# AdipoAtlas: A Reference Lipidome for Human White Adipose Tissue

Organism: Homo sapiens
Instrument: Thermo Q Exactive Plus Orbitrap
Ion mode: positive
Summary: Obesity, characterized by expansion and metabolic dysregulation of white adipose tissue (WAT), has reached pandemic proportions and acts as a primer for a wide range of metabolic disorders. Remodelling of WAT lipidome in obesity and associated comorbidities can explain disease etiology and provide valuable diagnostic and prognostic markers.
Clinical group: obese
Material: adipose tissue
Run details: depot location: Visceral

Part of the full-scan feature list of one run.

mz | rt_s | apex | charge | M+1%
103.956 | 2788 | 5.9e6 | - | -
214.095 | 2789 | 2.7e6 | 1 | 10
149.023 | 2789 | 3.3e6 | - | -
212.074 | 2790 | 2.5e6 | - | -
158.027 | 2791 | 2.9e7 | 1 | 7
100.076 | 2791 | 4.5e6 | - | -
141.000 | 2792 | 9.0e6 | - | -
215.089 | 2792 | 3.1e6 | - | -
214.095 | 2792 | 2.4e6 | - | -
149.023 | 2795 | 3.3e6 | - | -
105.954 | 2797 | 2.9e6 | - | -
100.076 | 2799 | 4.8e6 | - | -
214.095 | 2799 | 2.8e6 | - | -
159.011 | 2800 | 2.6e6 | - | -
144.982 | 2801 | 2.5e7 | - | -
214.084 | 2804 | 2.9e6 | - | -
144.982 | 2805 | 2.5e7 | - | -
226.951 | 2806 | 4.3e6 | - | -
164.013 | 2806 | 3.7e6 | - | -
158.027 | 2807 | 2.9e7 | - | -
144.982 | 2808 | 2.5e7 | - | -
103.956 | 2808 | 6.1e6 | - | -
105.954 | 2808 | 2.9e6 | - | -
103.956 | 2810 | 6.3e6 | - | -
105.954 | 2810 | 2.5e6 | - | -
226.951 | 2812 | 4.1e6 | - | -
146.980 | 2813 | 1.1e7 | 1 | 5
105.954 | 2813 | 2.6e6 | - | -
145.017 | 2813 | 2.5e6 | - | -
149.023 | 2813 | 3.3e6 | - | -
100.076 | 2815 | 5.0e6 | - | -
214.084 | 2815 | 2.8e6 | - | -
226.951 | 2816 | 4.1e6 | - | -
177.055 | 2816 | 2.2e6 | - | -
226.951 | 2818 | 3.7e6 | - | -
149.023 | 2818 | 3.4e6 | - | -
214.095 | 2818 | 2.8e6 | - | -
159.011 | 2819 | 3.1e6 | - | -
158.027 | 2820 | 3.0e7 | - | -
212.074 | 2821 | 2.6e6 | - | -
159.011 | 2821 | 2.4e6 | - | -
214.084 | 2822 | 2.6e6 | - | -
159.011 | 2824 | 3.2e6 | - | -
146.980 | 2824 | 1.1e7 | - | -
226.951 | 2824 | 3.8e6 | - | -
144.982 | 2825 | 2.4e7 | - | -
177.055 | 2825 | 2.1e6 | - | -
214.084 | 2827 | 2.8e6 | - | -
102.128 | 2828 | 1.1e8 | - | -
103.956 | 2829 | 6.0e6 | - | -
144.982 | 2829 | 2.3e7 | - | -
105.954 | 2830 | 2.9e6 | - | -
103.956 | 2830 | 6.5e6 | - | -
146.980 | 2831 | 1.1e7 | - | -
159.011 | 2831 | 2.8e6 | - | -
125.986 | 2831 | 2.2e6 | - | -
144.982 | 2833 | 2.5e7 | - | -
226.951 | 2833 | 4.2e6 | - | -
158.027 | 2834 | 3.1e7 | - | -
141.000 | 2834 | 9.1e6 | - | -
149.023 | 2835 | 3.4e6 | - | -
100.076 | 2837 | 4.8e6 | - | -
103.956 | 2838 | 5.9e6 | - | -
105.954 | 2838 | 2.9e6 | - | -
159.011 | 2839 | 2.6e6 | - | -
226.951 | 2840 | 4.2e6 | - | -
149.023 | 2840 | 3.1e6 | - | -
158.027 | 2840 | 3.0e7 | 1 | 7
177.055 | 2840 | 2.1e6 | - | -
146.980 | 2841 | 1.1e7 | 1 | 5
103.956 | 2842 | 6.0e6 | - | -
144.982 | 2843 | 2.4e7 | - | -
214.084 | 2843 | 3.0e6 | - | -
105.954 | 2844 | 2.8e6 | - | -
144.982 | 2845 | 2.5e7 | - | -
146.980 | 2845 | 1.2e7 | - | -
164.013 | 2845 | 3.5e6 | - | -
159.011 | 2845 | 2.9e6 | - | -
177.055 | 2845 | 2.0e6 | - | -
105.954 | 2847 | 2.6e6 | - | -
149.023 | 2848 | 3.4e6 | - | -
103.956 | 2848 | 6.2e6 | - | -
141.000 | 2849 | 9.5e6 | - | -
105.954 | 2849 | 2.8e6 | - | -
214.084 | 2851 | 2.6e6 | - | -
100.076 | 2852 | 4.2e6 | - | -
226.951 | 2852 | 4.2e6 | - | -
214.084 | 2852 | 2.3e6 | - | -
159.011 | 2853 | 2.8e6 | - | -
145.017 | 2853 | 2.6e6 | - | -
406.329 | 2854 | 3.4e6 | - | -
141.000 | 2856 | 9.1e6 | - | -
214.095 | 2856 | 2.3e6 | 1 | 11
158.027 | 2857 | 3.2e7 | - | -
144.982 | 2857 | 2.5e7 | - | -
103.956 | 2857 | 6.6e6 | - | -
105.954 | 2857 | 3.0e6 | - | -
146.980 | 2858 | 1.2e7 | - | -
214.084 | 2858 | 2.5e6 | - | -
212.074 | 2859 | 2.4e6 | - | -
